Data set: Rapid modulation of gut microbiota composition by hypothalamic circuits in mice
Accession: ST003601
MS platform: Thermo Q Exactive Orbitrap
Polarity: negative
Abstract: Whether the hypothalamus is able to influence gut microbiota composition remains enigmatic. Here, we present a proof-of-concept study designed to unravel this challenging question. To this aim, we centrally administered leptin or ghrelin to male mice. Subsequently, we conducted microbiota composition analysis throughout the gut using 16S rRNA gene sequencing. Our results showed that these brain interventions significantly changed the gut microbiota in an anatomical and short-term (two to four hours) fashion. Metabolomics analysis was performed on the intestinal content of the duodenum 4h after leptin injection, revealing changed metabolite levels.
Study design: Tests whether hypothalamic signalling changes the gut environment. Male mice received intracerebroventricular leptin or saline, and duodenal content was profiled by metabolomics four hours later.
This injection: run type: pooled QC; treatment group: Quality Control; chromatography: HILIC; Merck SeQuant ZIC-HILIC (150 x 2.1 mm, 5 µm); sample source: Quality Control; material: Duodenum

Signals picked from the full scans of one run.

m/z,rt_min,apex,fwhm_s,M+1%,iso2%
313.177,8.32,3.0e5,10,-,-
210.078,8.32,2.9e5,10,-,-
526.324,8.32,1.7e5,13,-,-
475.256,8.32,1.3e5,10,-,-
429.218,8.32,1.0e5,16,-,-
213.125,8.38,7.2e5,13,-,-
334.177,8.43,4.5e5,16,-,-
184.075,8.43,4.4e5,16,-,-
144.104,8.43,2.8e5,19,-,-
455.248,8.43,2.1e5,10,-,-
186.073,8.43,1.7e5,13,-,-
238.130,8.43,1.6e5,13,-,-
397.220,8.43,7.0e4,13,-,-
279.084,8.43,4.8e4,16,-,-
180.017,8.48,8.0e5,13,-,-
248.114,8.48,5.5e5,23,-,-
592.226,8.48,4.6e5,13,27,-
132.993,8.48,4.1e5,48,-,-
778.563,8.48,2.3e5,13,52,-
188.094,8.48,2.2e5,23,-,-
528.283,8.48,2.1e5,19,-,-
676.340,8.48,1.6e5,10,-,-
269.087,8.48,8.3e4,19,-,-
544.279,8.48,8.0e4,13,-,-
452.301,8.48,3.1e4,39,-,-
527.319,8.54,8.5e5,13,-,-
209.067,8.54,8.4e5,13,-,-
412.220,8.54,7.8e5,13,-,-
415.256,8.54,7.5e5,16,25,-
415.220,8.54,7.5e5,9,-,-
227.141,8.54,7.2e5,16,-,-
344.183,8.54,7.1e5,9,-,-
237.025,8.54,6.4e5,13,-,-
119.036,8.54,5.6e5,13,-,-
498.292,8.54,5.6e5,13,27,-
298.177,8.54,5.4e5,16,-,-
486.293,8.54,5.1e5,13,23,-
129.021,8.54,4.6e5,19,-,-
362.175,8.54,4.6e5,9,-,-
99.010,8.54,4.5e5,16,-,-
456.282,8.54,4.1e5,16,17,-
440.251,8.54,4.0e5,26,-,-
449.204,8.54,4.0e5,9,-,-
405.214,8.54,3.8e5,16,-,-
429.236,8.54,3.8e5,9,-,-
500.309,8.54,3.5e5,13,-,-
220.083,8.54,3.5e5,13,-,-
461.240,8.54,3.3e5,16,-,-
135.046,8.54,3.2e5,9,-,-
137.106,8.54,2.7e5,9,-,-
656.400,8.54,2.7e5,13,-,-
255.072,8.54,2.7e5,9,-,-
475.220,8.54,2.6e5,13,-,-
372.214,8.54,2.5e5,32,-,-
567.352,8.54,2.5e5,16,-,-
182.983,8.54,2.4e5,42,-,-
101.025,8.54,2.3e5,16,-,-
166.995,8.54,2.0e5,48,-,-
120.014,8.54,2.0e5,13,-,-
218.964,8.54,1.9e5,13,-,-
403.203,8.54,1.8e5,13,-,-
544.334,8.54,1.8e5,16,-,-
111.010,8.54,1.7e5,16,-,-
276.017,8.54,1.7e5,9,-,-
629.353,8.54,1.6e5,9,-,-
182.997,8.54,1.4e5,42,-,-
312.193,8.54,1.3e5,9,-,-
112.053,8.54,1.2e5,19,-,-
182.013,8.54,1.2e5,13,-,-
497.075,8.54,1.2e5,13,-,-
488.254,8.54,1.2e5,19,-,-
415.202,8.54,1.1e5,19,-,-
542.318,8.54,1.0e5,13,-,-
406.199,8.54,1.0e5,9,-,-
571.346,8.54,1.0e5,26,-,-
392.183,8.54,9.6e4,26,-,-
176.094,8.54,9.1e4,16,-,-
500.253,8.54,8.8e4,19,-,-
513.271,8.54,8.0e4,19,-,-
541.334,8.54,7.9e4,19,-,-
134.001,8.54,7.7e4,42,-,-
128.961,8.54,6.2e4,22,-,-
165.043,8.54,5.8e4,35,-,-
138.032,8.54,5.8e4,26,-,-
518.264,8.54,5.6e4,16,-,-
244.986,8.54,5.4e4,29,-,-
122.026,8.54,5.1e4,22,-,-
94.973,8.54,4.7e4,91,-,-
126.021,8.54,4.4e4,13,-,-
115.041,8.54,4.1e4,52,-,-
140.036,8.54,3.9e4,29,-,-
140.987,8.59,7.7e5,19,-,-
322.154,8.59,7.6e5,10,16,31
68.996,8.59,5.4e5,19,-,-
289.069,8.59,5.4e5,19,-,-
145.015,8.59,4.6e5,16,-,-
400.164,8.59,4.6e5,10,-,-
242.052,8.59,4.3e5,13,-,-
155.000,8.59,3.9e5,16,-,-
71.014,8.59,3.8e5,16,-,-
191.020,8.59,2.5e5,16,-,-
147.031,8.59,2.4e5,39,-,-
451.233,8.59,2.4e5,16,-,-
152.987,8.59,2.3e5,10,-,-
135.972,8.59,1.8e5,16,-,-
197.013,8.59,1.8e5,13,-,-
124.993,8.59,1.8e5,16,-,-
447.227,8.59,1.4e5,19,-,-
826.561,8.59,9.0e4,13,-,-
528.303,8.59,7.8e4,22,-,-
84.010,8.59,6.9e4,45,-,-
121.006,8.59,6.4e4,39,-,-
137.037,8.59,6.3e4,16,-,-
159.067,8.59,4.7e4,48,-,-
254.015,8.64,8.5e5,13,-,-
86.000,8.64,4.4e5,19,-,-
482.298,8.64,3.0e5,10,-,-
133.011,8.64,2.3e5,13,-,-
80.966,8.64,1.8e5,16,-,-
442.267,8.64,1.8e5,22,42,-
182.981,8.64,1.4e5,45,-,-
187.943,8.64,1.3e5,13,-,-
236.005,8.64,1.0e5,13,-,-
530.318,8.64,8.7e4,13,-,-
273.020,8.64,7.7e4,39,-,-
92.011,8.64,7.2e4,29,-,-
138.021,8.64,7.1e4,58,-,-
96.010,8.64,6.9e4,45,-,-
203.937,8.64,5.5e4,26,-,-
166.016,8.64,4.0e4,16,-,-
69.009,8.64,3.7e4,22,-,-
136.053,8.64,3.5e4,26,-,-
234.100,8.64,3.5e4,13,-,-
183.056,8.64,3.4e4,29,-,-
468.282,8.70,9.0e5,13,26,-
237.101,8.70,8.1e5,13,-,-
135.032,8.70,5.1e5,45,-,-
296.617,8.70,4.3e5,13,50,-
464.237,8.70,4.2e5,10,-,-
293.150,8.70,3.8e5,29,-,-
443.251,8.70,2.8e5,22,19,-
239.098,8.70,2.3e5,13,-,-
391.199,8.70,1.9e5,16,-,-
190.929,8.70,1.7e5,32,-,-
300.135,8.70,1.6e5,13,-,-
230.999,8.70,1.6e5,48,-,-
229.156,8.70,1.1e5,16,-,-
190.109,8.70,1.1e5,13,-,-
522.269,8.70,9.2e4,13,-,-
398.152,8.70,7.7e4,23,-,-
121.031,8.70,7.3e4,35,-,-
94.005,8.70,4.6e4,13,-,-
84.944,8.70,3.6e4,19,-,-
343.199,8.75,7.5e5,13,-,-
352.165,8.75,6.8e5,13,-,-
294.601,8.75,5.8e5,13,32,-
578.246,8.75,3.9e5,16,-,-
413.240,8.75,2.0e5,19,-,-
289.617,8.75,1.3e5,13,-,-
496.273,8.81,2.6e5,19,29,-
687.540,8.81,2.4e5,13,-,-
578.302,8.86,9.0e5,10,-,-
393.191,8.86,6.1e5,20,16,27
602.302,8.86,3.0e5,10,-,-
425.163,8.86,2.8e5,13,-,-
389.187,8.86,2.8e5,13,-,-
508.254,8.86,2.5e5,13,-,-
453.212,8.86,2.4e5,16,-,-
304.134,8.86,2.3e5,10,-,-
472.277,8.86,2.3e5,16,-,-
340.111,8.86,2.2e5,16,-,-
83.026,8.86,1.5e5,45,-,-
401.187,8.86,1.0e5,13,-,-
230.007,8.86,7.2e4,29,-,-
244.119,8.86,6.7e4,16,-,-
283.078,8.91,8.0e5,10,-,-
266.088,8.91,4.4e5,13,-,-
192.034,8.91,4.0e5,33,-,-
211.002,8.91,3.4e5,29,-,-
71.014,8.91,3.4e5,20,-,-
90.982,8.91,3.1e5,68,-,-
244.067,8.91,2.9e5,16,-,-
429.236,8.91,2.6e5,23,21,-
386.149,8.91,2.1e5,13,-,-
245.007,8.91,1.9e5,20,-,-
80.973,8.91,1.7e5,10,-,-
174.047,8.91,1.6e5,16,-,-
473.261,8.91,1.6e5,20,-,-
66.010,8.91,1.5e5,45,-,-
416.179,8.91,1.2e5,13,-,-
212.999,8.91,1.2e5,61,-,-
176.044,8.91,1.1e5,13,-,-
465.212,8.91,9.6e4,13,-,-
308.138,8.97,6.6e5,23,-,-
272.161,8.97,5.2e5,23,19,-
310.135,8.97,1.7e5,20,-,-
242.078,8.97,1.7e5,13,-,-
633.328,8.97,1.4e5,10,-,-
182.998,8.97,1.3e5,39,-,-
287.008,8.97,1.1e5,20,-,-
